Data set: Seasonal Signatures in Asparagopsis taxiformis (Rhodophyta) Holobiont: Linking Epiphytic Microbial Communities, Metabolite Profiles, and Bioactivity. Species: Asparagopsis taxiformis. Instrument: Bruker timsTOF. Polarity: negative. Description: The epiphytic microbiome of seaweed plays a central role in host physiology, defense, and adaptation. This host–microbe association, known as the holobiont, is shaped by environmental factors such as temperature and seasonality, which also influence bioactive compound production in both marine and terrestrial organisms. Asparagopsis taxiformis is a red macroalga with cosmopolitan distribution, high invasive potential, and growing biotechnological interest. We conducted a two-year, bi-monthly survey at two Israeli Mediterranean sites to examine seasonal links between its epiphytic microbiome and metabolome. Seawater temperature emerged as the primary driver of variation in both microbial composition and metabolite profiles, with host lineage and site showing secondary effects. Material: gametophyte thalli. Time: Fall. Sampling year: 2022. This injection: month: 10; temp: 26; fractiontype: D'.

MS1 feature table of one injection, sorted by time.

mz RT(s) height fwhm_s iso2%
230.812 285 1.5e3 26 -
500.569 285 1.3e3 11 -
180.827 286 2.1e3 70 -
284.742 288 1.3e3 5 -
264.158 289 1.6e3 4 -
364.749 289 1.6e3 7 -
420.660 289 1.4e3 7 -
228.814 290 1.8e3 21 -
182.989 290 1.7e3 50 -
194.906 296 2.0e3 215 -
336.901 297 1.9e3 9 -
236.097 299 2.1e3 4 -
204.971 299 1.4e3 10 -
144.965 300 1.7e3 121 -
402.834 304 1.8e3 6 -
331.131 307 2.7e3 12 -
353.113 307 1.3e3 4 -
416.842 308 1.5e3 60 -
299.045 311 1.9e3 28 -
166.957 312 1.4e3 19 -
394.897 314 2.4e3 8 -
204.971 314 1.4e3 7 -
229.145 315 2.8e3 16 -
454.580 316 3.0e3 6 -
236.756 316 2.6e3 5 -
209.155 316 2.5e3 15 -
242.750 316 2.3e3 5 -
504.577 318 2.9e3 6 -
406.633 318 2.6e3 5 -
337.117 318 2.4e3 9 -
502.579 318 2.3e3 8 -
408.632 318 1.8e3 5 -
290.140 319 1.8e3 5 -
443.081 320 3.0e3 13 -
419.120 320 1.4e3 10 -
196.062 321 1.9e3 8 -
241.075 322 1.9e3 28 -
549.047 322 1.3e3 6 -
540.543 323 1.8e3 5 -
301.052 323 1.8e3 24 -
247.109 323 1.7e3 5 -
538.545 323 1.7e3 5 -
323.102 325 3.0e3 9 -
333.211 325 2.4e3 7 -
204.971 325 1.5e3 19 -
498.127 326 1.7e3 7 -
309.171 327 2.5e3 12 -
396.911 328 1.5e3 11 -
461.115 330 2.8e3 6 -
156.943 331 1.4e3 48 -
546.826 333 1.2e3 13 -
496.687 335 1.8e3 4 -
445.798 337 2.3e3 4 -
310.936 337 1.3e3 6 -
416.843 339 2.3e3 71 -
291.896 339 1.3e3 9 -
306.898 339 1.1e3 13 -
486.624 341 2.0e3 4 -
500.816 343 1.5e3 34 -
548.670 344 2.9e3 14 -
239.129 344 2.8e3 6 -
252.752 344 2.3e3 6 -
250.754 344 2.3e3 5 -
650.562 344 2.2e3 10 -
536.568 345 2.6e3 6 -
648.564 345 2.3e3 12 -
528.679 346 2.4e3 5 -
479.009 346 2.2e3 5 -
208.908 346 1.9e3 5 -
530.675 346 1.6e3 4 -
554.657 347 2.8e3 6 -
558.653 347 2.8e3 6 -
526.681 347 1.6e3 4 -
166.958 348 2.2e3 138 -
376.907 350 1.3e3 16 -
576.597 355 2.0e3 4 -
246.943 356 1.2e3 9 -
310.878 359 2.7e3 110 -
876.847 360 2.0e3 21 -
358.756 363 2.0e3 7 -
364.751 363 1.9e3 7 -
204.971 364 1.7e3 48 -
376.908 364 1.6e3 23 -
361.242 365 2.5e3 12 -
506.833 365 2.5e3 82 -
562.582 366 2.2e3 4 -
560.584 366 1.9e3 4 -
277.145 367 2.7e3 6 -
209.155 367 2.4e3 9 -
250.754 367 2.2e3 7 -
252.751 368 2.3e3 5 -
656.639 368 1.4e3 7 -
313.239 369 1.6e3 6 -
608.652 370 2.8e3 11 -
606.654 370 2.7e3 6 -
604.655 370 2.0e3 4 -
270.943 370 1.6e3 112 -
310.936 370 1.2e3 24 -
228.813 372 2.3e3 168 -
269.213 373 1.8e3 4 -
